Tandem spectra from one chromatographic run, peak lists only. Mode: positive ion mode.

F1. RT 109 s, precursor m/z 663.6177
(324.304 5)
(327.898 4)
(363.241 4)
(495.170 31)
(496.188 14)
(497.221 7)
(525.744 6)
(541.103 3)
(551.219 68)
(551.486 14)
(552.252 27)
(552.395 6)
(552.625 4)
(553.278 5)
(556.991 5)
(557.960 5)
(562.241 8)
(565.835 5)
(577.022 4)
(585.568 6)
(588.720 3)
(599.065 4)
(600.428 4)
(600.993 5)
(607.301 100)
(607.551 6)
(608.255 20)
(608.536 10)
(609.680 4)
(616.356 5)
(616.909 7)
(630.772 4)
(635.959 4)
(643.938 8)
(644.758 6)
(647.050 6)

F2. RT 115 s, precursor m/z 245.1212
(120.070 100)
(131.081 6)
(133.084 5)
(144.028 20)
(154.116 10)
(157.141 7)
(161.053 5)
(169.116 6)
(171.991 6)
(175.161 4)
(176.990 5)
(183.052 4)
(184.803 11)
(186.154 66)
(187.043 19)
(188.840 4)
(197.032 7)
(199.091 17)
(200.022 14)
(200.815 4)
(200.998 4)
(201.961 9)
(203.017 24)
(209.206 5)
(215.109 25)
(217.043 55)
(217.264 14)
(219.896 4)
(223.991 9)
(225.138 33)
(225.964 4)
(227.058 11)
(228.022 5)
(228.257 19)
(243.178 9)

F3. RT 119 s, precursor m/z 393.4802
(148.084 18)
(157.144 9)
(174.053 8)
(182.922 12)
(195.102 8)
(199.056 19)
(211.066 10)
(225.001 17)
(243.091 19)
(265.123 7)
(267.077 10)
(268.103 100)
(268.315 18)
(269.164 38)
(279.894 9)
(282.086 11)
(297.307 7)
(301.959 11)
(305.078 9)
(307.064 13)
(307.866 15)
(309.081 15)
(310.057 8)
(311.100 8)
(321.158 17)
(325.116 7)
(328.836 14)
(331.866 13)
(335.156 29)
(357.337 12)
(370.723 9)
(375.124 20)
(375.349 15)
(376.215 11)
(376.823 11)
(377.306 18)

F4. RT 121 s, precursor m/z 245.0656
(107.052 4)
(113.022 3)
(120.026 91)
(124.999 11)
(135.178 5)
(145.052 5)
(157.084 3)
(159.147 3)
(172.052 3)
(173.116 21)
(175.021 5)
(183.068 10)
(186.169 33)
(187.049 30)
(189.069 8)
(191.022 7)
(197.084 3)
(199.004 14)
(199.176 4)
(200.053 23)
(201.022 12)
(201.767 14)
(203.835 4)
(207.021 3)
(209.052 3)
(215.041 41)
(216.062 6)
(217.064 100)
(224.998 8)
(226.021 9)
(226.205 3)
(226.982 8)
(228.024 9)
(229.209 10)

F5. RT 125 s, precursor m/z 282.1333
(109.027 10)
(111.137 7)
(120.966 4)
(125.116 4)
(128.084 6)
(133.128 9)
(135.077 11)
(147.029 6)
(148.836 4)
(149.096 18)
(152.055 4)
(161.084 4)
(163.094 9)
(177.159 7)
(179.112 4)
(180.040 39)
(181.135 4)
(184.138 4)
(185.074 4)
(187.071 4)
(191.123 5)
(211.048 5)
(219.084 4)
(221.950 6)
(235.272 4)
(238.966 4)
(245.171 17)
(247.205 100)
(248.103 5)
(263.168 28)
(263.961 5)
(264.270 4)
(264.709 4)
(265.186 45)
(266.167 10)
(266.998 7)

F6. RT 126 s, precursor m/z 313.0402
(103.107 38)
(109.084 57)
(111.056 48)
(123.107 80)
(133.080 87)
(143.071 33)
(145.047 59)
(165.043 67)
(172.155 33)
(173.157 52)
(176.999 78)
(188.991 51)
(214.928 41)
(219.105 61)
(227.116 30)
(237.160 100)
(239.142 57)
(252.038 69)
(253.923 45)
(254.876 83)
(257.274 91)
(270.096 42)
(279.053 32)
(283.061 37)
(283.982 82)
(291.836 32)
(292.149 40)
(292.942 55)
(293.172 37)
(294.050 38)
(295.017 72)
(295.865 31)
(296.242 38)
(302.991 30)
(308.258 34)
(311.179 52)

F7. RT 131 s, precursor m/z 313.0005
(109.046 86)
(121.104 99)
(123.151 50)
(131.053 27)
(134.116 29)
(135.031 35)
(139.043 24)
(149.014 35)
(153.084 29)
(165.209 29)
(177.065 57)
(189.024 59)
(201.241 32)
(218.996 73)
(225.991 42)
(226.929 29)
(239.102 53)
(251.950 37)
(253.949 100)
(256.865 35)
(257.262 62)
(267.020 40)
(268.080 45)
(275.160 29)
(275.834 29)
(277.173 55)
(284.022 36)
(287.053 27)
(289.866 32)
(290.303 33)
(293.005 96)
(294.157 59)
(295.248 58)
(295.895 54)
(298.065 29)
(310.753 38)

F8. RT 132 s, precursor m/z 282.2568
(121.046 10)
(125.158 5)
(131.053 5)
(133.179 9)
(135.116 26)
(135.829 5)
(137.044 11)
(138.952 5)
(149.136 27)
(151.053 5)
(153.084 4)
(163.120 16)
(165.117 5)
(167.093 4)
(167.834 4)
(169.084 4)
(171.209 4)
(177.111 11)
(180.056 19)
(181.147 7)
(194.992 5)
(205.099 6)
(220.272 7)
(222.053 6)
(227.079 8)
(237.078 4)
(245.170 15)
(247.187 86)
(248.243 28)
(261.991 6)
(262.206 5)
(263.186 12)
(263.929 6)
(265.178 100)
(266.114 4)
(268.772 4)

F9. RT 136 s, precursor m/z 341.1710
(116.116 33)
(137.125 32)
(140.084 48)
(149.116 49)
(159.029 50)
(195.133 66)
(203.102 33)
(210.959 33)
(215.147 53)
(217.128 41)
(218.148 45)
(220.178 44)
(227.149 34)
(231.099 59)
(234.959 43)
(246.999 35)
(255.256 42)
(257.041 55)
(265.165 33)
(266.209 36)
(271.046 39)
(277.017 32)
(280.156 40)
(282.203 100)
(283.228 34)
(285.210 62)
(296.245 46)
(297.109 52)
(303.116 40)
(314.115 47)
(317.116 35)
(317.959 41)
(319.264 57)
(321.174 36)
(325.097 47)
(330.084 42)

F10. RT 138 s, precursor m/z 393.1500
(149.018 23)
(149.913 7)
(159.064 7)
(167.040 10)
(183.063 8)
(199.059 15)
(223.136 9)
(226.741 8)
(228.147 11)
(249.066 15)
(251.147 30)
(259.054 7)
(260.210 8)
(262.039 11)
(265.126 13)
(266.086 6)
(268.116 100)
(269.154 41)
(269.803 8)
(270.149 12)
(279.105 20)
(279.987 8)
(309.239 11)
(322.219 7)
(333.254 6)
(333.961 8)
(335.203 11)
(335.405 8)
(349.234 7)
(350.021 8)
(351.828 7)
(364.932 9)
(375.219 16)
(376.259 23)
(376.985 16)
(380.835 11)

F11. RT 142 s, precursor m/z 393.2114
(149.017 22)
(167.046 9)
(171.073 10)
(195.177 13)
(199.208 9)
(211.092 8)
(213.041 14)
(227.101 14)
(229.990 10)
(241.147 15)
(249.110 14)
(251.078 22)
(260.216 13)
(265.080 8)
(267.101 22)
(268.126 100)
(269.111 19)
(269.323 10)
(287.866 17)
(291.131 9)
(307.022 9)
(309.213 22)
(310.084 10)
(318.706 12)
(322.385 13)
(330.135 11)
(335.164 17)
(349.175 11)
(350.027 8)
(370.299 10)
(373.152 10)
(374.417 11)
(375.232 16)
(376.356 8)
(377.328 19)
(391.703 8)

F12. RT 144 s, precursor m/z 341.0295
(112.116 62)
(135.023 38)
(147.053 28)
(161.084 30)
(169.036 25)
(177.056 30)
(203.101 23)
(204.809 23)
(217.043 28)
(218.272 36)
(221.097 38)
(226.022 24)
(229.206 51)
(257.284 27)
(265.197 87)
(276.928 32)
(282.270 100)
(283.096 55)
(285.193 95)
(286.200 50)
(293.776 27)
(296.050 30)
(296.990 37)
(297.367 22)
(304.298 28)
(313.866 60)
(314.730 33)
(317.334 25)
(320.999 33)
(321.238 26)
(321.978 31)
(322.233 77)
(323.186 56)
(324.180 71)
(325.143 54)
(338.866 64)

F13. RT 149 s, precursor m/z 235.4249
(110.053 8)
(116.928 8)
(118.937 10)
(119.087 12)
(121.144 4)
(130.970 10)
(132.904 25)
(133.091 6)
(139.018 6)
(142.074 21)
(147.058 16)
(149.044 17)
(151.084 17)
(156.999 41)
(159.034 60)
(161.058 26)
(162.169 13)
(170.803 6)
(175.005 31)
(176.093 35)
(179.146 8)
(185.116 70)
(188.178 9)
(188.996 100)
(189.991 22)
(191.047 31)
(192.991 10)
(202.993 29)
(204.022 5)
(207.022 28)
(216.018 30)
(217.117 36)
(218.020 6)
(219.115 8)
(219.897 12)
(221.055 4)

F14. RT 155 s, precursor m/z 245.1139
(120.018 84)
(131.174 13)
(139.053 6)
(142.969 23)
(144.147 14)
(156.991 13)
(158.897 11)
(163.021 8)
(175.145 8)
(177.022 5)
(186.139 59)
(186.989 5)
(187.194 8)
(189.178 5)
(190.240 8)
(197.102 16)
(197.959 12)
(198.968 11)
(199.115 5)
(199.991 11)
(216.022 9)
(217.035 100)
(217.922 5)
(221.960 9)
(225.069 17)
(226.878 12)
(227.161 36)
(229.027 11)
(242.147 10)
(243.022 24)

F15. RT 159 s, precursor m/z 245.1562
(120.105 27)
(129.115 3)
(143.112 20)
(143.990 15)
(144.074 4)
(146.021 6)
(154.959 4)
(159.091 9)
(161.112 14)
(163.178 11)
(169.926 3)
(172.121 6)
(174.953 13)
(182.834 10)
(185.084 4)
(186.203 20)
(187.095 19)
(188.188 16)
(189.085 6)
(201.053 5)
(202.928 3)
(205.928 5)
(209.023 22)
(212.178 3)
(212.991 4)
(215.156 24)
(216.058 27)
(217.070 100)
(221.053 10)
(225.118 8)
(225.215 2)
(226.051 15)
(227.161 36)
(228.003 8)
(228.153 7)
(235.897 9)

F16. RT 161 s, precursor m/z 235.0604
(115.085 12)
(131.031 8)
(132.996 7)
(138.960 13)
(141.053 9)
(147.085 32)
(149.053 21)
(157.058 43)
(159.102 66)
(165.053 14)
(172.928 6)
(175.072 54)
(175.803 9)
(176.021 23)
(176.937 15)
(179.209 11)
(185.062 9)
(189.045 49)
(189.911 14)
(191.013 100)
(191.177 18)
(193.092 57)
(202.029 15)
(202.864 11)
(203.059 22)
(203.821 15)
(203.969 5)
(205.022 37)
(206.932 26)
(207.155 6)
(214.803 12)
(216.952 62)
(217.191 9)

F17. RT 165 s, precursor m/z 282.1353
(109.052 6)
(111.135 8)
(121.064 13)
(135.064 17)
(138.114 6)
(141.115 5)
(149.089 22)
(150.012 10)
(152.911 11)
(155.084 6)
(161.116 8)
(163.004 18)
(163.193 8)
(168.153 7)
(170.147 5)
(170.998 6)
(177.073 19)
(180.003 42)
(181.065 10)
(182.098 5)
(184.089 5)
(190.911 5)
(198.062 5)
(209.181 5)
(227.192 16)
(245.088 6)
(247.189 100)
(248.192 8)
(251.039 6)
(257.225 7)
(262.114 14)
(262.926 9)
(263.145 18)
(265.224 77)
(266.039 10)
(266.300 10)

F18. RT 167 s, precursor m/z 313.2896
(103.054 29)
(109.077 64)
(111.147 19)
(123.116 72)
(125.022 15)
(133.081 63)
(144.991 28)
(147.116 30)
(159.053 21)
(162.022 27)
(164.176 21)
(168.997 17)
(185.022 24)
(188.084 18)
(205.100 18)
(213.240 27)
(213.928 30)
(220.084 16)
(223.115 30)
(225.095 21)
(237.080 90)
(239.117 39)
(251.177 20)
(257.232 34)
(262.022 39)
(265.013 21)
(277.115 20)
(279.094 53)
(282.085 16)
(283.806 17)
(290.834 17)
(292.957 39)
(295.075 100)
(296.023 29)
(296.305 18)
(297.076 18)

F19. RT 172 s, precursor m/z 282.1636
(107.074 8)
(109.139 11)
(123.111 9)
(128.095 8)
(133.944 9)
(135.097 24)
(137.054 10)
(137.990 5)
(139.085 9)
(147.997 8)
(149.069 18)
(150.948 11)
(152.147 6)
(163.167 28)
(171.058 9)
(175.053 7)
(177.082 15)
(180.036 16)
(181.032 15)
(191.142 14)
(194.116 7)
(204.981 6)
(216.053 8)
(220.088 7)
(245.017 17)
(246.085 8)
(247.228 92)
(248.194 8)
(250.990 8)
(262.324 6)
(263.223 26)
(264.140 9)
(264.292 11)
(265.204 100)
(266.165 14)
(277.256 7)

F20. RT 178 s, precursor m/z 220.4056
(161.079 52)
(174.957 22)
(176.956 45)
(181.049 9)
(200.020 17)
(200.962 49)
(202.047 100)
(207.959 58)
(210.772 64)
(218.772 71)

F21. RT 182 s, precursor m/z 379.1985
(135.116 20)
(146.084 18)
(148.022 19)
(153.147 31)
(157.049 41)
(159.171 41)
(160.035 28)
(162.998 29)
(171.093 39)
(196.980 22)
(198.001 19)
(213.147 38)
(243.104 23)
(251.220 29)
(253.133 69)
(268.065 67)
(269.147 28)
(274.053 34)
(285.845 19)
(293.085 24)
(303.834 19)
(307.090 20)
(309.174 31)
(321.084 18)
(327.159 27)
(334.088 100)
(336.098 36)
(339.055 19)
(342.022 20)
(345.155 34)
(350.680 18)
(356.942 21)
(359.899 50)
(360.272 26)
(361.232 34)
(363.304 35)

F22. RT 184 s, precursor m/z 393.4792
(121.136 14)
(149.923 9)
(159.022 13)
(166.928 15)
(172.053 8)
(173.024 16)
(181.084 15)
(185.022 13)
(211.175 13)
(215.928 13)
(226.963 25)
(236.046 10)
(239.048 12)
(249.085 12)
(261.208 13)
(263.084 11)
(267.107 48)
(268.125 100)
(269.191 64)
(291.205 9)
(296.166 21)
(335.114 23)
(347.129 22)
(348.023 10)
(349.073 16)
(350.117 9)
(350.991 19)
(352.053 9)
(352.954 9)
(353.811 14)
(353.965 14)
(357.022 10)
(376.133 32)
(377.364 33)
(378.185 9)
(380.928 9)

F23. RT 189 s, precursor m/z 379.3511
(157.042 89)
(158.852 37)
(159.107 61)
(171.110 100)
(195.039 74)
(197.138 42)
(220.928 25)
(235.928 24)
(239.093 28)
(247.116 40)
(251.125 30)
(252.108 31)
(254.157 51)
(255.084 28)
(267.837 38)
(268.086 32)
(275.990 23)
(293.154 36)
(297.321 62)
(301.115 23)
(308.147 52)
(328.678 38)
(332.928 43)
(333.965 25)
(334.181 33)
(335.866 60)
(337.980 26)
(338.741 28)
(347.744 38)
(350.928 24)
(357.211 42)
(360.035 52)
(361.085 67)
(361.746 26)
(361.984 30)
(377.053 25)

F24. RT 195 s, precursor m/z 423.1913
(200.865 23)
(212.147 25)
(217.272 35)
(235.991 32)
(239.058 23)
(258.119 23)
(271.084 20)
(287.076 23)
(294.948 44)
(308.206 27)
(313.224 35)
(331.932 26)
(339.243 60)
(339.990 24)
(347.248 43)
(350.065 28)
(351.209 27)
(361.937 39)
(365.102 48)
(370.928 24)
(375.944 22)
(377.147 23)
(378.064 24)
(378.342 21)
(380.099 66)
(385.960 20)
(388.795 38)
(391.190 35)
(403.261 21)
(403.693 30)
(404.121 100)
(404.709 21)
(405.375 38)
(406.364 51)
(408.684 33)
(409.272 25)

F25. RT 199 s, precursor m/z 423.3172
(234.084 26)
(238.085 41)
(238.803 25)
(262.711 49)
(271.171 55)
(299.054 26)
(303.147 30)
(305.096 36)
(309.089 43)
(309.966 55)
(331.773 33)
(336.116 45)
(350.994 59)
(352.024 49)
(360.872 49)
(361.153 58)
(361.960 28)
(364.044 81)
(365.772 26)
(366.397 28)
(376.022 27)
(379.180 100)
(383.983 39)
(385.978 34)
(386.900 32)
(387.057 44)
(392.824 32)
(398.897 24)
(404.191 53)
(404.710 37)
(404.972 38)
(405.319 32)
(406.021 52)
(407.116 90)
(421.243 24)
(421.401 44)

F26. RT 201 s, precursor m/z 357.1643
(109.081 12)
(120.956 8)
(131.022 8)
(133.026 100)
(134.141 12)
(144.952 16)
(145.121 11)
(151.098 10)
(163.078 30)
(171.053 11)
(176.944 12)
(177.128 9)
(188.884 13)
(195.035 16)
(207.049 31)
(213.020 12)
(214.930 11)
(231.147 8)
(243.186 14)
(247.178 12)
(251.107 50)
(263.076 9)
(269.163 17)
(283.172 30)
(295.012 24)
(305.929 15)
(313.083 59)
(327.103 14)
(336.743 20)
(337.212 12)
(337.980 19)
(339.121 33)
(340.194 14)
(341.105 9)
(341.742 9)
(343.981 9)

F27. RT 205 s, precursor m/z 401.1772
(121.039 7)
(133.041 100)
(145.099 81)
(146.011 9)
(146.999 12)
(163.003 28)
(170.997 13)
(177.022 53)
(177.179 7)
(189.037 41)
(195.112 21)
(196.037 9)
(207.092 19)
(215.079 9)
(219.076 10)
(222.017 7)
(233.072 7)
(237.019 21)
(239.071 9)
(251.097 29)
(259.050 13)
(295.118 36)
(296.140 7)
(313.124 69)
(339.095 10)
(342.336 8)
(357.100 71)
(358.159 14)
(365.178 6)
(368.185 8)
(369.195 11)
(375.094 7)
(381.112 7)
(381.961 12)
(383.114 50)
(392.823 11)

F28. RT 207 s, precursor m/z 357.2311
(101.016 10)
(133.080 100)
(145.064 64)
(150.998 18)
(163.091 15)
(171.110 13)
(177.003 22)
(188.921 17)
(189.134 11)
(195.046 17)
(207.085 32)
(215.113 10)
(221.103 11)
(225.053 6)
(232.991 5)
(239.053 5)
(243.053 8)
(246.025 7)
(251.067 24)
(263.179 9)
(265.239 13)
(269.119 34)
(283.286 6)
(295.064 5)
(295.856 7)
(311.980 10)
(313.202 23)
(314.060 10)
(316.219 6)
(318.929 5)
(334.836 6)
(337.147 11)
(339.030 17)
(339.217 16)
(341.043 15)
(349.366 15)

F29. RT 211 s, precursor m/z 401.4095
(133.063 100)
(134.078 10)
(145.075 49)
(146.025 7)
(146.923 5)
(147.127 5)
(163.044 24)
(164.081 6)
(171.019 6)
(177.072 47)
(189.100 36)
(195.115 31)
(207.056 43)
(215.007 21)
(221.080 5)
(239.126 23)
(251.081 62)
(252.100 5)
(283.064 4)
(295.178 31)
(313.161 53)
(323.024 5)
(323.207 5)
(338.279 4)
(339.134 20)
(355.084 9)
(357.126 36)
(357.252 5)
(358.134 8)
(369.020 4)
(380.334 4)
(381.250 5)
(381.986 4)
(383.129 20)
(393.657 5)
(398.038 4)

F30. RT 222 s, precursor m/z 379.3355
(156.865 14)
(157.141 23)
(159.866 16)
(171.056 21)
(182.942 36)
(192.772 12)
(194.991 29)
(200.990 19)
(208.117 12)
(211.143 17)
(229.084 19)
(234.084 22)
(239.146 12)
(251.153 39)
(254.154 14)
(255.272 14)
(276.053 16)
(283.116 11)
(284.084 24)
(289.053 10)
(295.175 19)
(307.117 11)
(309.202 20)
(324.900 20)
(334.132 12)
(337.866 17)
(342.834 11)
(356.130 15)
(359.147 12)
(360.027 26)
(361.122 100)
(362.180 14)
(368.433 14)
(371.678 12)
(375.680 15)
(376.772 10)

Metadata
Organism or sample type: Fungi
Acquired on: amaZon X
Preparation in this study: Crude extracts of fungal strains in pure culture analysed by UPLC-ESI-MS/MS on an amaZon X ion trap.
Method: UPLC-ESI-MS/MS, amaZon X
Material: crude extract of pure fungal culture
Setting: root endosphere isolate
Dataset: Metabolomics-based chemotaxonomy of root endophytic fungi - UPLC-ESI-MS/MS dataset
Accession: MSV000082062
